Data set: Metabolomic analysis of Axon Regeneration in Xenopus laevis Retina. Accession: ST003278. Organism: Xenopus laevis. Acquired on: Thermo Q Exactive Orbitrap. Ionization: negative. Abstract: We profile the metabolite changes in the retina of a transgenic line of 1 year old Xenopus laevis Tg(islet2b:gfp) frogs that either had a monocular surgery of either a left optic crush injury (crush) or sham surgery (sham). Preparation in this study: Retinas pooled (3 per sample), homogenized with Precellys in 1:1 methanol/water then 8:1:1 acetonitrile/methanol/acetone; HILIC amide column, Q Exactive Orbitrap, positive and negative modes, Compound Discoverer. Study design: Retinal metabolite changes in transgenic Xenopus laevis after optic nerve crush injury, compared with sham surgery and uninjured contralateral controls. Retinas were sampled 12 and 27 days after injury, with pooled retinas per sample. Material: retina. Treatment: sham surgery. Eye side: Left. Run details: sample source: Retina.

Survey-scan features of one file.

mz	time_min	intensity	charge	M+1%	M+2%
173.0843	12.16	7.1e3	-	-	-
119.9459	12.16	6.9e3	-	-	-
190.8939	12.16	6.4e3	-	-	-
262.9764	12.16	6.0e3	-	-	-
212.9788	12.16	6.0e3	-	-	-
157.8716	12.16	5.7e3	-	-	-
142.9089	12.16	5.6e3	-	-	-
128.8770	12.16	5.4e3	-	-	-
129.9747	12.16	5.3e3	-	-	-
94.9239	12.16	5.2e3	-	-	-
160.9535	12.16	5.2e3	-	-	-
316.9481	12.16	5.0e3	-	-	-
298.0966	12.16	5.0e3	-	-	-
166.9148	12.16	4.9e3	-	-	-
391.1892	12.16	4.7e3	-	-	-
228.9939	12.16	4.6e3	-	-	-
157.8706	12.16	4.6e3	-	-	-
162.9020	12.16	4.5e3	-	-	-
159.8443	12.16	4.4e3	-	-	-
206.0124	12.16	4.4e3	-	-	-
270.0653	12.16	4.4e3	-	-	-
244.9854	12.16	4.2e3	-	-	-
305.9635	12.16	4.2e3	-	-	-
272.9319	12.16	4.1e3	-	-	-
185.8651	12.16	3.9e3	-	-	-
160.9146	12.16	3.9e3	-	-	-
242.9435	12.16	3.8e3	-	-	-
222.0801	12.16	3.8e3	-	-	-
344.9793	12.16	3.8e3	-	-	-
231.0709	12.16	3.7e3	-	-	-
330.9639	12.16	3.6e3	-	-	-
146.9650	12.16	3.5e3	-	-	-
250.1117	12.16	3.3e3	-	-	-
256.9593	12.16	3.3e3	-	-	-
140.9852	12.16	3.3e3	-	-	-
246.1248	12.16	3.0e3	-	-	-
232.1090	12.16	3.0e3	-	-	-
178.9423	12.16	3.0e3	-	-	-
223.8492	12.16	2.9e3	-	-	-
174.8642	12.16	2.9e3	-	-	-
249.0994	12.16	2.8e3	-	-	-
177.8441	12.16	2.6e3	-	-	-
182.0219	12.16	2.5e3	-	-	-
421.2270	12.16	2.5e3	-	-	-
262.9029	12.16	2.5e3	-	-	-
206.7887	12.16	2.5e3	-	-	-
159.8686	12.16	2.4e3	-	-	-
168.9118	12.16	2.4e3	-	-	-
263.1151	12.16	2.4e3	-	-	-
179.9021	12.16	2.3e3	-	-	-
211.9730	12.16	2.3e3	-	-	-
116.9274	12.16	2.3e3	-	-	-
92.0058	12.17	2.8e4	-	-	-
119.0339	12.17	1.9e4	-	-	-
128.9586	12.17	1.9e4	-	-	-
248.9605	12.17	1.3e4	-	-	-
158.9902	12.17	9.6e3	-	-	-
126.8800	12.17	6.5e3	-	-	-
182.8961	12.17	6.4e3	-	-	-
248.8870	12.17	5.4e3	-	-	-
160.8379	12.17	4.7e3	-	-	-
150.9407	12.17	3.5e3	-	-	-
88.0028	12.17	3.4e3	-	-	-
284.0809	12.17	3.4e3	-	-	-
196.9465	12.17	3.3e3	-	-	-
238.9316	12.17	3.1e3	-	-	-
130.9557	12.17	3.0e3	-	-	-
126.9348	12.17	2.7e3	-	-	-
168.8748	12.17	2.4e3	-	-	-
135.9700	12.21	6.1e3	-	-	-
162.9815	12.21	2.7e3	-	-	-
132.8668	12.28	4.9e4	-	-	-
204.9437	12.28	1.3e4	-	-	-
190.8940	12.31	3.9e3	-	-	-
187.8604	12.35	3.2e4	-	-	-
190.9279	12.35	2.9e4	-	-	-
105.0181	12.35	2.8e4	-	-	-
170.8701	12.35	2.5e4	-	-	-
204.9437	12.35	1.7e4	-	-	-
172.8672	12.35	1.7e4	-	-	-
166.8324	12.35	1.4e4	-	-	-
248.9605	12.35	7.9e3	-	-	-
119.0339	12.35	6.7e3	-	-	-
80.9736	12.37	3.3e4	-	-	-
84.9499	12.37	2.9e4	-	-	-
94.9893	12.38	3.3e3	-	-	-
134.8638	12.52	2.5e4	-	-	-
189.8575	12.56	2.8e4	-	-	-
180.9723	12.56	1.5e4	-	-	-
193.8149	12.56	1.5e4	-	-	-
135.9699	12.56	5.3e3	-	-	-
441.6816	12.56	5.2e3	-	-	-
191.8544	12.56	4.3e3	-	-	-
170.8701	12.57	3.8e4	-	-	-
136.8621	12.57	3.8e4	-	-	-
190.9278	12.57	3.7e4	-	-	-
201.8016	12.57	3.6e4	-	-	-
82.9706	12.57	2.8e4	-	-	-
204.9437	12.57	2.7e4	-	-	-
102.9556	12.57	2.3e4	-	-	-
180.8990	12.57	2.1e4	-	-	-
172.8672	12.57	2.1e4	-	-	-
128.9585	12.57	1.9e4	-	-	-
119.0339	12.57	1.8e4	-	-	-
184.8858	12.57	1.5e4	-	-	-
219.8550	12.57	1.4e4	-	-	-
194.9148	12.57	1.2e4	-	-	-
381.1604	12.57	1.2e4	1	28	38
186.8830	12.57	9.4e3	-	-	-
107.9927	12.57	9.3e3	-	-	-
158.9902	12.57	8.7e3	-	-	-
214.1346	12.57	8.4e3	-	-	-
218.9594	12.57	8.3e3	-	-	-
188.9711	12.57	8.3e3	-	-	-
186.1031	12.57	8.1e3	-	-	-
189.9310	12.57	7.7e3	-	-	-
194.9882	12.57	7.7e3	-	-	-
138.8591	12.57	7.7e3	-	-	-
200.1188	12.57	7.7e3	-	-	-
258.9160	12.57	7.5e3	-	-	-
209.8334	12.57	6.1e3	-	-	-
182.8961	12.57	6.0e3	-	-	-
148.0064	12.57	5.6e3	-	-	-
113.9878	12.57	5.5e3	-	-	-
162.8346	12.57	5.4e3	-	-	-
129.9748	12.57	5.3e3	-	-	-
248.8871	12.57	5.2e3	-	-	-
223.8492	12.57	4.4e3	-	-	-
203.9468	12.57	4.4e3	-	-	-
439.6845	12.57	4.1e3	-	-	-
128.8770	12.57	3.9e3	-	-	-
262.9029	12.57	3.8e3	-	-	-
119.9459	12.57	3.6e3	-	-	-
307.9609	12.57	3.5e3	-	-	-
203.7987	12.57	3.0e3	-	-	-
150.9407	12.57	2.7e3	-	-	-
159.8443	12.57	2.7e3	-	-	-
183.8477	12.57	2.4e3	-	-	-
178.9422	12.57	2.4e3	-	-	-
188.9325	12.57	2.4e3	-	-	-
137.0082	12.59	5.1e3	-	-	-
272.9318	12.59	4.8e3	-	-	-
188.8969	12.59	4.7e3	-	-	-
206.9441	12.59	4.5e3	-	-	-
142.9088	12.59	4.1e3	-	-	-
182.0218	12.59	4.0e3	-	-	-
298.0965	12.59	3.8e3	-	-	-
222.0801	12.59	3.6e3	-	-	-
391.1892	12.59	3.1e3	-	-	-
162.8342	12.59	2.9e3	-	-	-
206.0124	12.59	2.8e3	-	-	-
87.7151	12.59	2.6e3	-	-	-
284.0810	12.59	2.5e3	-	-	-
159.8779	12.59	2.4e3	-	-	-
82.9706	12.63	4.4e4	-	-	-
190.9279	12.63	4.2e4	1	4	6
207.8363	12.63	2.4e4	-	-	-
255.8222	12.63	1.9e4	-	-	-
174.9554	12.63	1.8e4	-	-	-
136.8609	12.63	1.7e4	-	-	-
94.9238	12.63	9.6e3	-	-	-
105.9592	12.63	6.7e3	-	-	-
170.9435	12.63	6.6e3	-	-	-
146.9377	12.63	6.1e3	-	-	-
185.8651	12.63	6.0e3	-	-	-
236.0959	12.63	5.0e3	-	-	-
173.0843	12.63	4.3e3	-	-	-
174.8642	12.63	3.9e3	-	-	-
305.9635	12.63	3.7e3	-	-	-
196.9118	12.63	3.6e3	-	-	-
238.8581	12.63	3.6e3	-	-	-
160.9146	12.63	3.4e3	-	-	-
210.8234	12.63	3.1e3	-	-	-
169.8732	12.63	3.1e3	-	-	-
270.0654	12.63	3.1e3	-	-	-
168.8747	12.63	3.0e3	-	-	-
171.8703	12.63	2.8e3	-	-	-
164.8991	12.63	2.8e3	-	-	-
130.9558	12.63	2.7e3	-	-	-
126.9348	12.63	2.5e3	-	-	-
125.8992	12.63	2.4e3	-	-	-
125.8984	12.63	2.4e3	-	-	-
202.9870	12.63	2.3e3	-	-	-
443.6784	12.63	2.3e3	-	-	-
205.8392	12.64	2.5e4	-	-	-
257.8193	12.64	1.9e4	-	-	-
127.0002	12.64	1.8e4	-	-	-
248.9605	12.64	1.4e4	-	-	-
155.8733	12.64	9.3e3	-	-	-
259.8163	12.64	6.7e3	-	-	-
123.9010	12.64	5.8e3	-	-	-
316.9480	12.64	5.3e3	-	-	-
228.9939	12.64	4.8e3	-	-	-
262.9763	12.64	4.8e3	-	-	-
140.9118	12.64	4.3e3	-	-	-
157.8716	12.64	3.8e3	-	-	-
179.9021	12.64	3.8e3	-	-	-
87.7177	12.64	3.2e3	-	-	-
182.9880	12.64	3.0e3	-	-	-
344.9794	12.64	2.8e3	-	-	-
177.8441	12.64	2.8e3	-	-	-
167.9309	12.64	2.7e3	-	-	-
174.0940	12.64	2.4e3	-	-	-
789.4463	12.64	2.3e3	-	-	-
264.9346	12.64	2.3e3	-	-	-
134.8650	12.66	3.8e4	-	-	-
196.9465	12.66	4.5e3	-	-	-
126.8799	12.66	4.3e3	-	-	-
160.9534	12.66	3.4e3	-	-	-
238.9315	12.66	3.0e3	-	-	-
242.9434	12.66	2.4e3	-	-	-
220.9599	12.66	2.3e3	-	-	-
221.8521	12.68	1.5e4	-	-	-
162.8421	12.68	5.0e3	-	-	-
160.8458	12.68	4.3e3	-	-	-
166.9147	12.68	3.8e3	-	-	-
87.7154	12.68	3.2e3	-	-	-
330.9639	12.68	3.1e3	-	-	-
421.2268	12.68	3.0e3	-	-	-
190.9279	12.71	1.8e4	-	-	-
105.0181	12.77	1.3e4	-	-	-
132.8668	12.85	4.1e4	-	-	-
161.8415	12.85	5.3e3	-	-	-
136.8621	12.89	4.3e4	-	-	-
80.9736	12.89	4.0e4	-	-	-
193.8152	12.89	2.9e4	-	-	-
221.8521	12.89	2.6e4	-	-	-
180.8990	12.89	2.1e4	-	-	-
136.8609	12.89	1.8e4	-	-	-
194.9882	12.89	1.3e4	-	-	-
198.8079	12.89	1.3e4	-	-	-
82.9706	12.89	1.1e4	-	-	-
262.9764	12.89	1.1e4	-	-	-
316.9480	12.89	8.3e3	-	-	-
330.9639	12.89	7.0e3	-	-	-
129.9748	12.89	6.1e3	-	-	-
272.9319	12.89	3.3e3	-	-	-
87.7152	12.89	3.3e3	-	-	-
127.0003	12.91	3.4e4	-	-	-
248.9606	12.91	2.4e4	-	-	-
102.9557	12.91	1.3e4	-	-	-
170.9435	12.91	8.0e3	-	-	-
264.9346	12.91	3.8e3	-	-	-
344.9793	12.91	3.8e3	-	-	-
150.8858	12.91	3.6e3	-	-	-
196.9465	12.91	3.4e3	-	-	-
305.9636	12.91	3.1e3	-	-	-
150.9407	12.91	3.0e3	-	-	-
161.8491	12.91	2.4e3	-	-	-
205.8393	12.92	5.0e4	-	-	-
170.8701	12.92	4.5e4	-	-	-
257.8193	12.92	4.0e4	-	-	-
255.8222	12.92	3.9e4	-	-	-
204.9437	12.92	3.7e4	-	-	-
190.9279	12.92	3.2e4	-	-	-
180.9724	12.92	2.9e4	-	-	-
128.9586	12.92	2.6e4	-	-	-
381.1604	12.92	2.6e4	1	19	21
172.8672	12.92	2.2e4	-	-	-
184.8859	12.92	2.2e4	-	-	-
223.8493	12.92	1.9e4	-	-	-
119.0339	12.92	1.7e4	-	-	-
259.8164	12.92	1.6e4	-	-	-
186.1031	12.92	1.6e4	-	-	-
194.9148	12.92	1.5e4	-	-	-
209.8334	12.92	1.5e4	-	-	-
92.9268	12.92	1.5e4	-	-	-
286.0813	12.92	1.5e4	-	-	-
135.9700	12.92	1.4e4	-	-	-
123.9010	12.92	1.2e4	-	-	-
186.8830	12.92	1.2e4	-	-	-
138.8592	12.92	1.2e4	-	-	-
214.1347	12.92	1.2e4	-	-	-
174.9554	12.92	1.1e4	-	-	-
177.8441	12.92	1.1e4	-	-	-
148.0065	12.92	1.1e4	-	-	-
439.6843	12.92	1.1e4	-	-	-
155.8733	12.92	1.1e4	-	-	-
441.6814	12.92	1.1e4	-	-	-
200.1189	12.92	1.0e4	-	-	-
159.8444	12.92	9.8e3	-	-	-
218.9596	12.92	9.3e3	-	-	-
258.9162	12.92	8.8e3	-	-	-
203.9468	12.92	8.8e3	-	-	-
189.9310	12.92	8.5e3	-	-	-
126.8800	12.92	8.5e3	-	-	-
140.9118	12.92	8.4e3	-	-	-
191.8546	12.92	8.3e3	-	-	-
179.8411	12.92	8.1e3	-	-	-
203.7987	12.92	8.1e3	-	-	-
188.9713	12.92	8.0e3	-	-	-
443.6785	12.92	7.9e3	-	-	-
119.9459	12.92	7.8e3	-	-	-
188.8969	12.92	7.7e3	-	-	-
107.9927	12.92	7.6e3	-	-	-
159.8779	12.92	7.4e3	-	-	-
236.0959	12.92	7.3e3	-	-	-
182.8961	12.92	7.2e3	-	-	-
146.9377	12.92	6.5e3	-	-	-
137.0082	12.92	6.3e3	-	-	-
125.8992	12.92	6.3e3	-	-	-
248.8871	12.92	6.2e3	-	-	-
228.9939	12.92	6.0e3	-	-	-
173.0844	12.92	6.0e3	-	-	-
157.8622	12.92	6.0e3	-	-	-
190.8940	12.92	5.8e3	-	-	-
157.8716	12.92	5.8e3	-	-	-
94.9239	12.92	5.6e3	-	-	-
250.1117	12.92	5.5e3	-	-	-
161.8749	12.92	5.2e3	-	-	-
232.1089	12.92	5.1e3	-	-	-
117.9999	12.92	5.0e3	-	-	-
94.9893	12.92	4.9e3	-	-	-
421.2271	12.92	4.8e3	-	-	-
125.8981	12.92	4.7e3	-	-	-
238.8582	12.92	4.7e3	-	-	-
128.8770	12.92	4.6e3	-	-	-
88.0028	12.92	4.5e3	-	-	-
244.9854	12.92	4.4e3	-	-	-
182.8994	12.92	4.3e3	-	-	-
91.8759	12.92	4.2e3	-	-	-
70.9447	12.92	4.1e3	-	-	-
105.9593	12.92	4.0e3	-	-	-
142.9089	12.92	4.0e3	-	-	-
116.0028	12.92	3.8e3	-	-	-
307.9610	12.92	3.8e3	-	-	-
167.9310	12.92	3.7e3	-	-	-
222.0802	12.92	3.6e3	-	-	-
121.9430	12.92	3.6e3	-	-	-
437.6875	12.92	3.5e3	-	-	-
116.9274	12.92	3.5e3	-	-	-
789.4321	12.92	3.4e3	-	-	-
196.9119	12.92	3.4e3	-	-	-
174.8643	12.92	3.4e3	-	-	-
130.9558	12.92	3.3e3	-	-	-
192.9284	12.92	3.2e3	-	-	-
182.9880	12.92	3.2e3	-	-	-
152.8828	12.92	3.1e3	-	-	-
87.7151	12.92	3.0e3	-	-	-
87.7127	12.92	3.0e3	-	-	-
157.8704	12.92	2.9e3	-	-	-
87.7179	12.92	2.9e3	-	-	-
118.9297	12.92	2.7e3	-	-	-
87.7187	12.92	2.7e3	-	-	-
163.8461	12.92	2.6e3	-	-	-
992.6655	12.92	2.6e3	-	-	-
87.7166	12.92	2.6e3	-	-	-
208.8265	12.92	2.3e3	-	-	-
178.8147	12.92	2.3e3	-	-	-
270.0654	12.92	2.2e3	-	-	-
179.9021	12.94	5.9e3	-	-	-
185.8651	12.94	5.4e3	-	-	-
212.9788	12.94	3.7e3	-	-	-
105.0182	12.99	1.6e4	-	-	-
158.8459	13.15	3.3e4	-	-	-
92.9268	13.15	1.7e4	-	-	-
158.9902	13.15	6.8e3	-	-	-
212.9789	13.15	3.3e3	-	-	-
88.0027	13.15	3.0e3	-	-	-
344.9793	13.15	2.6e3	-	-	-
180.9724	13.17	4.6e4	-	-	-
189.8575	13.17	4.5e4	-	-	-
170.8701	13.17	3.8e4	-	-	-
127.0002	13.17	3.7e4	-	-	-
190.9279	13.17	3.1e4	-	-	-
119.0339	13.17	2.5e4	-	-	-
441.6816	13.17	2.5e4	-	-	-
128.9586	13.17	2.5e4	-	-	-
439.6845	13.17	2.5e4	-	-	-
248.9605	13.17	2.5e4	-	-	-
136.8610	13.17	2.4e4	-	-	-
223.8492	13.17	2.3e4	-	-	-
259.8164	13.17	2.3e4	-	-	-
172.8672	13.17	2.3e4	-	-	-
209.8334	13.17	2.2e4	-	-	-
123.9010	13.17	1.8e4	-	-	-
443.6785	13.17	1.7e4	-	-	-
184.8859	13.17	1.7e4	-	-	-
194.9882	13.17	1.4e4	-	-	-
159.8444	13.17	1.4e4	-	-	-
262.9763	13.17	1.3e4	-	-	-
381.1604	13.17	1.3e4	1	27	38
200.1188	13.17	1.3e4	-	-	-
155.8733	13.17	1.3e4	-	-	-
194.9148	13.17	1.2e4	-	-	-
437.6875	13.17	1.2e4	-	-	-
186.1031	13.17	1.2e4	-	-	-
170.9435	13.17	1.1e4	-	-	-
138.8592	13.17	1.1e4	-	-	-
214.1346	13.17	1.0e4	-	-	-
135.9699	13.17	1.0e4	-	-	-
174.9554	13.17	9.8e3	-	-	-
286.0812	13.17	8.7e3	-	-	-
119.9459	13.17	8.6e3	-	-	-
203.7986	13.17	8.5e3	-	-	-
148.0065	13.17	7.7e3	-	-	-
129.9748	13.17	7.7e3	-	-	-
418.6056	13.17	7.5e3	-	-	-
330.9639	13.17	7.5e3	-	-	-
189.9310	13.17	7.4e3	-	-	-
